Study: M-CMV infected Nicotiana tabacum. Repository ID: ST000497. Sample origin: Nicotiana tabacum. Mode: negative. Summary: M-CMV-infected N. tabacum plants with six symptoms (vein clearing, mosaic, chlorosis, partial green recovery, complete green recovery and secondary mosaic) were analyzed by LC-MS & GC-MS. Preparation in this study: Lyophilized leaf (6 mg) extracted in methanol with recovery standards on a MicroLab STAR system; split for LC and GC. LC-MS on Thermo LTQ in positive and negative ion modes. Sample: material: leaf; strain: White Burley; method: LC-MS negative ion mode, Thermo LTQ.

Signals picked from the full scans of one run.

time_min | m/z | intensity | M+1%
0.94 | 307.1 | 9.0e2 | -
0.94 | 550.2 | 6.9e2 | -
0.95 | 329.1 | 5.3e3 | 19
0.95 | 351.1 | 5.4e2 | -
0.95 | 388.7 | 5.1e2 | -
0.96 | 178.3 | 3.3e3 | -
0.97 | 536.2 | 1.2e3 | 30
0.97 | 382.2 | 9.2e2 | 30
0.99 | 242.1 | 1.7e3 | -
0.99 | 252.8 | 1.1e3 | -
0.99 | 421.1 | 8.3e2 | -
1.00 | 222.1 | 2.2e3 | -
1.00 | 86.4 | 1.0e3 | -
1.00 | 827.0 | 8.3e2 | -
1.00 | 287.2 | 5.4e2 | -
1.02 | 327.2 | 1.9e3 | 21
1.02 | 395.1 | 4.3e3 | 15
1.02 | 243.1 | 2.6e3 | -
1.03 | 304.9 | 2.7e3 | 17
1.03 | 319.8 | 8.4e2 | -
1.04 | 90.3 | 2.7e3 | -
1.04 | 393.2 | 1.1e3 | -
1.06 | 194.0 | 3.3e3 | -
1.06 | 459.1 | 6.5e2 | -
1.06 | 475.2 | 5.1e2 | -
1.07 | 312.6 | 3.1e3 | -
1.07 | 267.0 | 2.1e3 | -
1.07 | 401.1 | 1.7e3 | -
1.07 | 417.1 | 1.5e3 | -
1.07 | 251.0 | 1.3e3 | -
1.07 | 371.2 | 1.2e3 | -
1.07 | 204.1 | 1.1e3 | -
1.07 | 302.2 | 9.8e2 | -
1.07 | 271.1 | 8.9e2 | -
1.07 | 291.0 | 8.7e2 | -
1.07 | 404.2 | 7.6e2 | -
1.07 | 685.5 | 6.5e2 | 24
1.07 | 419.2 | 5.5e2 | -
1.07 | 336.3 | 5.4e2 | -
1.08 | 302.9 | 4.1e3 | 14
1.08 | 268.9 | 2.7e3 | 26
1.08 | 477.3 | 2.4e3 | 39
1.08 | 249.1 | 2.2e3 | -
1.08 | 402.3 | 1.9e3 | -
1.08 | 236.9 | 1.9e3 | -
1.08 | 235.1 | 1.7e3 | -
1.08 | 359.2 | 1.7e3 | 34
1.08 | 493.3 | 1.5e3 | 32
1.08 | 338.2 | 1.5e3 | 31
1.08 | 197.9 | 1.4e3 | -
1.08 | 268.2 | 1.1e3 | -
1.08 | 342.2 | 1.1e3 | -
1.08 | 535.2 | 1.1e3 | 41
1.08 | 331.1 | 1.1e3 | -
1.08 | 403.2 | 9.8e2 | -
1.08 | 234.3 | 9.8e2 | -
1.08 | 215.1 | 8.4e2 | -
1.08 | 631.2 | 7.6e2 | 40
1.08 | 325.0 | 7.0e2 | -
1.08 | 551.2 | 7.0e2 | -
1.08 | 669.3 | 6.7e2 | 61
1.08 | 372.3 | 5.7e2 | -
1.08 | 148.1 | 5.3e3 | -
1.08 | 202.1 | 4.5e3 | -
1.08 | 245.1 | 2.9e3 | 24
1.08 | 308.0 | 2.3e3 | -
1.08 | 206.1 | 1.5e3 | -
1.08 | 397.1 | 1.3e3 | -
1.08 | 196.2 | 1.1e3 | -
1.08 | 405.2 | 1.0e3 | 12
1.08 | 238.0 | 7.2e2 | -
1.10 | 373.2 | 1.5e3 | 27
1.10 | 216.0 | 8.6e2 | -
1.10 | 160.2 | 7.3e2 | -
1.11 | 279.1 | 5.2e3 | 14
1.11 | 373.1 | 2.2e3 | 18
1.11 | 178.2 | 1.4e3 | -
1.11 | 437.2 | 7.5e2 | -
1.12 | 246.9 | 2.0e3 | -
1.12 | 433.1 | 1.3e3 | 35
1.12 | 439.1 | 8.4e2 | -
1.13 | 90.2 | 2.5e3 | -
1.13 | 989.2 | 7.4e2 | 48
1.13 | 503.3 | 2.4e3 | 19
1.13 | 259.1 | 1.3e3 | -
1.15 | 200.1 | 2.2e3 | -
1.15 | 257.2 | 1.0e3 | -
1.15 | 286.2 | 9.7e2 | -
1.16 | 473.2 | 1.3e3 | 25
1.16 | 156.1 | 6.7e2 | -
1.16 | 460.4 | 6.4e2 | -
1.17 | 188.2 | 3.1e3 | -
1.17 | 313.1 | 2.5e3 | 17
1.17 | 494.8 | 1.8e3 | 24
1.17 | 217.1 | 1.2e3 | -
1.17 | 317.8 | 8.8e2 | -
1.17 | 346.1 | 8.1e2 | -
1.17 | 405.2 | 6.5e2 | -
1.17 | 335.2 | 5.7e2 | -
1.18 | 172.1 | 2.2e3 | -
